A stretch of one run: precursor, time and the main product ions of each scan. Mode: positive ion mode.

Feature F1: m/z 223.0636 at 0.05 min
mz & I \\
68.9198 & 31 \\
84.0864 & 25 \\
132.1766 & 29 \\
152.0625 & 28 \\
157.0355 & 29 \\
169.9345 & 36 \\
209.0127 & 100 \\
210.8447 & 29 \\

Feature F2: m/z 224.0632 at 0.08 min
mz & I \\
57.4332 & 8 \\
66.7626 & 8 \\
67.3053 & 8 \\
72.4039 & 8 \\
92.3990 & 9 \\
104.6859 & 8 \\
115.2716 & 9 \\
126.2274 & 7 \\
143.1091 & 8 \\
155.9755 & 12 \\
157.7000 & 8 \\
169.2469 & 8 \\
173.5191 & 100 \\
173.5286 & 43 \\

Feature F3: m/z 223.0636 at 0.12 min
mz & I \\
70.8779 & 19 \\
132.9993 & 20 \\
140.8691 & 26 \\
175.8976 & 20 \\
208.7854 & 22 \\
209.0135 & 100 \\

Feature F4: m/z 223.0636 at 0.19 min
mz & I \\
69.3336 & 12 \\
76.3511 & 11 \\
81.9662 & 12 \\
83.5232 & 11 \\
87.4630 & 10 \\
95.8241 & 12 \\
100.5786 & 12 \\
166.5302 & 12 \\
173.5202 & 100 \\
200.2853 & 14 \\
209.0130 & 27 \\

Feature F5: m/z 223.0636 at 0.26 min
mz & I \\
51.6371 & 22 \\
64.4983 & 20 \\
67.5210 & 21 \\
153.1271 & 18 \\
173.5196 & 100 \\
173.5282 & 37 \\

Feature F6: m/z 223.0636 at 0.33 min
mz & I \\
93.9694 & 17 \\
94.1085 & 18 \\
206.1140 & 18 \\
209.0134 & 100 \\

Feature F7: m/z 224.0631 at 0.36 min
mz & I \\
57.8985 & 58 \\
71.0483 & 69 \\
77.9460 & 65 \\
88.8801 & 59 \\
209.0125 & 100 \\

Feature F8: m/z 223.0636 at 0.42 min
mz & I \\
51.6873 & 16 \\
58.5857 & 15 \\
65.6406 & 17 \\
90.5763 & 19 \\
90.9051 & 16 \\
113.0439 & 18 \\
131.7723 & 16 \\
163.4222 & 16 \\
173.5170 & 21 \\
173.5247 & 81 \\
209.0134 & 100 \\

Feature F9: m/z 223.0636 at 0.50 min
mz & I \\
72.9139 & 24 \\
75.9143 & 26 \\
84.9604 & 54 \\
209.0132 & 100 \\

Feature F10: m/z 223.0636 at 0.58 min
mz & I \\
50.3763 & 16 \\
52.0950 & 17 \\
60.0299 & 18 \\
72.8653 & 17 \\
85.4951 & 18 \\
91.3123 & 19 \\
173.5226 & 100 \\
198.5989 & 17 \\
209.0133 & 70 \\

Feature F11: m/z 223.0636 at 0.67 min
mz & I \\
52.3671 & 10 \\
52.4331 & 11 \\
56.5583 & 11 \\
56.8917 & 11 \\
59.3808 & 11 \\
80.1629 & 12 \\
87.8613 & 12 \\
118.2582 & 12 \\
123.5714 & 15 \\
130.7116 & 11 \\
173.5157 & 13 \\
173.5232 & 100 \\
209.0117 & 88 \\

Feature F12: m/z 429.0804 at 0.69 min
mz & I \\
60.8974 & 21 \\
72.9300 & 24 \\
93.1138 & 19 \\
137.0721 & 100 \\
152.0710 & 59 \\
244.9695 & 18 \\
296.9479 & 20 \\
302.8716 & 26 \\
412.8646 & 21 \\

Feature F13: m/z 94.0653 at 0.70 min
mz & I \\
53.8828 & 15 \\
54.3591 & 14 \\
75.4403 & 18 \\
91.0550 & 100 \\
94.0659 & 85 \\

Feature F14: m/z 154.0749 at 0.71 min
mz & I \\
79.0550 & 4 \\
81.0702 & 4 \\
93.0582 & 9 \\
97.0656 & 4 \\
108.0817 & 53 \\
109.0850 & 4 \\
135.0636 & 7 \\
136.0759 & 100 \\
137.0793 & 11 \\

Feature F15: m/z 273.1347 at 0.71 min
mz & I \\
58.7679 & 6 \\
58.8246 & 6 \\
60.3424 & 6 \\
67.3494 & 6 \\
117.4619 & 6 \\
130.1277 & 8 \\
137.0713 & 100 \\
173.5183 & 32 \\
173.5276 & 27 \\
185.4614 & 6 \\
194.4475 & 6 \\

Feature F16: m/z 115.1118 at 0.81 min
mz & I \\
68.9870 & 5 \\
81.0010 & 10 \\
90.9484 & 10 \\
91.0577 & 100 \\
93.0376 & 5 \\
95.0168 & 23 \\
96.9958 & 10 \\

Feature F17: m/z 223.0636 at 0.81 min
mz & I \\
58.9854 & 17 \\
65.0893 & 19 \\
91.0579 & 20 \\
169.9335 & 23 \\
209.0133 & 100 \\

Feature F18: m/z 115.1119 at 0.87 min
mz & I \\
79.0216 & 5 \\
81.0009 & 10 \\
90.9485 & 18 \\
91.0577 & 100 \\
95.0166 & 10 \\
96.9960 & 17 \\

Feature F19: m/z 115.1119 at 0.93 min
mz & I \\
51.8938 & 6 \\
68.8985 & 6 \\
81.0009 & 7 \\
90.9482 & 13 \\
91.0582 & 100 \\
92.0576 & 5 \\
95.0166 & 11 \\
96.9958 & 7 \\
108.9589 & 10 \\

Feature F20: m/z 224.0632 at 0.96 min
mz & I \\
91.8653 & 66 \\
147.0495 & 70 \\
187.0464 & 74 \\
209.0136 & 100 \\

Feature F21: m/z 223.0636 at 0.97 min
mz & I \\
50.8554 & 18 \\
56.2645 & 17 \\
82.2270 & 18 \\
91.3901 & 20 \\
93.1143 & 19 \\
121.3368 & 20 \\
173.5203 & 100 \\
209.0134 & 88 \\
211.9695 & 20 \\

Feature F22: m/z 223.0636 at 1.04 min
mz & I \\
89.1176 & 16 \\
106.9631 & 19 \\
153.9928 & 21 \\
188.0032 & 17 \\
209.0137 & 100 \\

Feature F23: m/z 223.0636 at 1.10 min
mz & I \\
52.5112 & 8 \\
73.4474 & 9 \\
129.8663 & 10 \\
131.6766 & 9 \\
169.2028 & 10 \\
173.5247 & 100 \\
173.5709 & 11 \\
188.3968 & 10 \\
209.0134 & 44 \\

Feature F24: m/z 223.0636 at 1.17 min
mz & I \\
54.9746 & 46 \\
59.9492 & 43 \\
72.9245 & 42 \\
112.1189 & 42 \\
209.0133 & 100 \\

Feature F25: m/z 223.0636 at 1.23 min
mz & I \\
55.9237 & 21 \\
56.0503 & 20 \\
65.0175 & 19 \\
91.0582 & 26 \\
144.9885 & 19 \\
182.0850 & 22 \\
209.0138 & 100 \\

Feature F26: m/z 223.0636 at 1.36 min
mz & I \\
51.1278 & 17 \\
55.7978 & 19 \\
56.1730 & 16 \\
58.6325 & 16 \\
58.7312 & 18 \\
87.4118 & 18 \\
88.2360 & 19 \\
125.3317 & 19 \\
132.5274 & 18 \\
151.3457 & 18 \\
173.5233 & 76 \\
209.0136 & 100 \\

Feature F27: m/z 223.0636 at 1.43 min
mz & I \\
64.9652 & 15 \\
83.1090 & 18 \\
83.9832 & 19 \\
91.9118 & 17 \\
143.1049 & 18 \\
159.8322 & 22 \\
209.0135 & 100 \\

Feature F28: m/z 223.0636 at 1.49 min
mz & I \\
55.9853 & 15 \\
75.0981 & 14 \\
91.0587 & 17 \\
175.0169 & 15 \\
209.0136 & 100 \\

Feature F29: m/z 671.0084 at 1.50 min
mz & I \\
54.9754 & 3 \\
69.0171 & 3 \\
81.0343 & 76 \\
83.9050 & 4 \\
142.8369 & 3 \\
160.0529 & 11 \\
161.0599 & 100 \\
162.0637 & 4 \\
188.0120 & 3 \\
204.8528 & 3 \\
268.8922 & 10 \\
323.7194 & 3 \\
367.0383 & 3 \\
384.2052 & 3 \\
398.3639 & 3 \\
426.7868 & 3 \\
538.2075 & 3 \\

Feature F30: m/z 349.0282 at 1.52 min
mz & I \\
77.9651 & 10 \\
81.0343 & 100 \\
136.0629 & 16 \\
176.0357 & 10 \\
182.0640 & 12 \\
193.9452 & 14 \\
211.8357 & 12 \\
269.8170 & 11 \\
299.1318 & 11 \\

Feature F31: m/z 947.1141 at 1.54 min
mz & I \\
75.9530 & 5 \\
81.0341 & 11 \\
161.0609 & 12 \\
167.0107 & 6 \\
200.9928 & 57 \\
219.0046 & 35 \\
225.7905 & 6 \\
235.7706 & 6 \\
309.1773 & 6 \\
331.0307 & 100 \\
475.4519 & 6 \\
626.7876 & 7 \\
818.1271 & 6 \\
834.3214 & 6 \\

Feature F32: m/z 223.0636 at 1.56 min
mz & I \\
91.0581 & 27 \\
134.8707 & 25 \\
176.0367 & 21 \\
207.0345 & 32 \\
209.0136 & 100 \\

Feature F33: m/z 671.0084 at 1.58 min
mz & I \\
81.0343 & 60 \\
89.9800 & 3 \\
90.8647 & 3 \\
95.0137 & 3 \\
160.0534 & 14 \\
161.0600 & 100 \\
162.0648 & 5 \\
268.8934 & 4 \\
282.9446 & 4 \\
450.0792 & 3 \\

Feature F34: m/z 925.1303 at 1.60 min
mz & I \\
81.0342 & 100 \\
112.8961 & 12 \\
388.1141 & 11 \\
428.3028 & 13 \\
433.8660 & 12 \\
621.3549 & 11 \\

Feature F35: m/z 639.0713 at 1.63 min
mz & I \\
71.0306 & 3 \\
81.0342 & 42 \\
84.9822 & 4 \\
86.9777 & 4 \\
95.1055 & 5 \\
121.0268 & 4 \\
161.0609 & 20 \\
200.0244 & 4 \\
200.9925 & 100 \\
217.8575 & 4 \\
219.0030 & 43 \\
243.7223 & 4 \\
331.0304 & 72 \\

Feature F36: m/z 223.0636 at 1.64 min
mz & I \\
53.9560 & 25 \\
68.9936 & 25 \\
104.0930 & 27 \\
208.2417 & 27 \\
209.0134 & 100 \\

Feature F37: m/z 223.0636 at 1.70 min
mz & I \\
57.2329 & 17 \\
63.8548 & 22 \\
81.1147 & 19 \\
107.1851 & 18 \\
112.6923 & 22 \\
125.2126 & 20 \\
138.2786 & 19 \\
173.5243 & 100 \\
175.0117 & 17 \\
209.0124 & 26 \\

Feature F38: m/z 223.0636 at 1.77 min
mz & I \\
75.0670 & 20 \\
91.0582 & 21 \\
115.0890 & 23 \\
161.0233 & 19 \\
209.0132 & 100 \\

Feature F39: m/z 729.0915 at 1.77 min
mz & I \\
77.9074 & 4 \\
92.8578 & 4 \\
97.0287 & 100 \\
130.0423 & 3 \\
153.0408 & 35 \\
219.1568 & 4 \\
262.7407 & 4 \\
661.2024 & 5 \\
675.4707 & 4 \\

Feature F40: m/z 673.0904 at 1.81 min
mz & I \\
65.9069 & 4 \\
97.0293 & 100 \\
147.0599 & 4 \\
153.0418 & 25 \\
228.1510 & 4 \\
275.7286 & 5 \\
299.7744 & 4 \\
306.1909 & 4 \\
379.3688 & 4 \\
404.8979 & 5 \\
475.3860 & 5 \\

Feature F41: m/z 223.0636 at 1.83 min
mz & I \\
55.1338 & 9 \\
55.5126 & 8 \\
59.6553 & 8 \\
63.8143 & 9 \\
76.5179 & 10 \\
81.1645 & 8 \\
112.3908 & 10 \\
130.5922 & 10 \\
173.5171 & 40 \\
173.5264 & 100 \\
174.8954 & 10 \\
183.5408 & 11 \\
209.0133 & 50 \\

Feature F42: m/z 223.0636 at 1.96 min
mz & I \\
83.0825 & 20 \\
118.9838 & 21 \\
137.1787 & 18 \\
153.0109 & 22 \\
158.8099 & 22 \\
192.9657 & 27 \\
209.0135 & 100 \\
209.2305 & 27 \\

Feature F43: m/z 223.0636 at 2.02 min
mz & I \\
57.9086 & 15 \\
91.0580 & 22 \\
96.0136 & 13 \\
200.0398 & 15 \\
209.0118 & 100 \\
210.0123 & 14 \\

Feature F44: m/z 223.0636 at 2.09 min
mz & I \\
59.6643 & 18 \\
67.8588 & 17 \\
84.1925 & 18 \\
97.1888 & 20 \\
110.8315 & 18 \\
116.6100 & 19 \\
150.4824 & 21 \\
162.2470 & 19 \\
173.5163 & 33 \\
173.5249 & 100 \\
209.0132 & 85 \\

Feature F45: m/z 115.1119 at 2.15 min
mz & I \\
68.9452 & 4 \\
79.0219 & 4 \\
81.0010 & 17 \\
90.9484 & 14 \\
91.0582 & 100 \\
92.0577 & 4 \\
93.0373 & 6 \\
95.0167 & 17 \\
96.9960 & 17 \\
108.9592 & 5 \\

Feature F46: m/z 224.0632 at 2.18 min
mz & I \\
57.9058 & 51 \\
81.9427 & 54 \\
113.1196 & 53 \\
208.1508 & 58 \\
209.0130 & 100 \\
218.9101 & 59 \\

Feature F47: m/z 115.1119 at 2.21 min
mz & I \\
65.0059 & 4 \\
81.0009 & 9 \\
89.8878 & 4 \\
90.9455 & 4 \\
90.9485 & 19 \\
91.0583 & 100 \\
92.0578 & 5 \\
93.0372 & 4 \\
95.0166 & 7 \\
96.9962 & 18 \\
108.9592 & 7 \\

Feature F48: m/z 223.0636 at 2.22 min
mz & I \\
54.8907 & 13 \\
59.0271 & 14 \\
113.9376 & 15 \\
137.8965 & 14 \\
209.0124 & 100 \\

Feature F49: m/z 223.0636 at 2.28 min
mz & I \\
53.0180 & 11 \\
55.8000 & 9 \\
86.5415 & 10 \\
103.7875 & 9 \\
105.9019 & 10 \\
110.6813 & 10 \\
114.4100 & 10 \\
136.4322 & 11 \\
167.4092 & 12 \\
173.5170 & 47 \\
173.5263 & 100 \\
209.0128 & 50 \\

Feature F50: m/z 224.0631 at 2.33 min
mz & I \\
51.9175 & 49 \\
93.0866 & 57 \\
125.8736 & 49 \\
145.0793 & 53 \\
209.0132 & 100 \\

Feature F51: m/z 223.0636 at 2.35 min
mz & I \\
55.9008 & 20 \\
68.0545 & 20 \\
87.9029 & 20 \\
110.9112 & 24 \\
155.9756 & 24 \\
209.0133 & 100 \\

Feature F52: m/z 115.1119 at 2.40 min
mz & I \\
68.0542 & 3 \\
81.0008 & 7 \\
86.0607 & 4 \\
90.9486 & 16 \\
91.0576 & 100 \\
92.0577 & 7 \\
92.0613 & 4 \\
93.0373 & 5 \\
95.0167 & 9 \\
96.9961 & 21 \\

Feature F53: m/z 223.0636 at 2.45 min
mz & I \\
52.9355 & 20 \\
63.9494 & 22 \\
95.0470 & 22 \\
123.1357 & 21 \\
147.9911 & 25 \\
155.2012 & 28 \\
175.1350 & 22 \\
176.1045 & 24 \\
192.9659 & 25 \\
209.0130 & 100 \\

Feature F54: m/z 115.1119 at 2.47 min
mz & I \\
81.0007 & 17 \\
90.9483 & 12 \\
91.0582 & 100 \\
95.0164 & 7 \\
96.9957 & 16 \\
97.9528 & 6 \\
108.9589 & 7 \\

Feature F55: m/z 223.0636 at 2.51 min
mz & I \\
50.6235 & 17 \\
63.4284 & 18 \\
72.3355 & 19 \\
76.3286 & 18 \\
85.2942 & 19 \\
106.8596 & 18 \\
136.4222 & 19 \\
149.0242 & 23 \\
173.5204 & 86 \\
173.5284 & 30 \\
189.4910 & 18 \\
209.0132 & 100 \\

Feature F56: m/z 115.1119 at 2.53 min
mz & I \\
57.9896 & 4 \\
81.0007 & 6 \\
90.9485 & 16 \\
91.0582 & 100 \\
92.0577 & 7 \\
95.0168 & 17 \\
96.0818 & 4 \\
96.9959 & 15 \\
108.9590 & 7 \\

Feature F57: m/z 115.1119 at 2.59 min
mz & I \\
56.0309 & 4 \\
56.9816 & 4 \\
81.0009 & 10 \\
90.9485 & 16 \\
91.0577 & 100 \\
92.0576 & 6 \\
95.0166 & 9 \\
96.9957 & 13 \\
108.9591 & 6 \\

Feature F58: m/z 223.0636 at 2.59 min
mz & I \\
50.9550 & 16 \\
52.9918 & 15 \\
73.9362 & 21 \\
91.0676 & 16 \\
94.1187 & 16 \\
166.1709 & 14 \\
194.1983 & 16 \\
202.0824 & 16 \\
209.0136 & 100 \\

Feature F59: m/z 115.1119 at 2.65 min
mz & I \\
57.9862 & 5 \\
79.0216 & 5 \\
81.0009 & 7 \\
84.0873 & 4 \\
90.9485 & 17 \\
91.0582 & 100 \\
95.0168 & 17 \\
96.9960 & 21 \\
108.9590 & 8 \\

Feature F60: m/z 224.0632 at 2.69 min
mz & I \\
64.9202 & 24 \\
73.0728 & 22 \\
105.1080 & 27 \\
114.8721 & 28 \\
209.0134 & 100 \\

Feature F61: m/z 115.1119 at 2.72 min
mz & I \\
55.0859 & 3 \\
76.0623 & 4 \\
81.0008 & 7 \\
90.9485 & 21 \\
91.0577 & 100 \\
92.0577 & 4 \\
95.0166 & 7 \\
96.9959 & 17 \\
98.0907 & 4 \\
108.9588 & 6 \\

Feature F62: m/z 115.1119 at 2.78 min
mz & I \\
90.9485 & 21 \\
91.0582 & 100 \\
95.0166 & 6 \\
96.9959 & 16 \\
108.9594 & 4 \\

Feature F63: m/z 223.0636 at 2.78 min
mz & I \\
61.0699 & 16 \\
61.9578 & 17 \\
91.0584 & 26 \\
209.0132 & 100 \\
212.8885 & 17 \\

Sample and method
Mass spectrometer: Thermo Fusion
Run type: standard
Material: metabolite standards
Project: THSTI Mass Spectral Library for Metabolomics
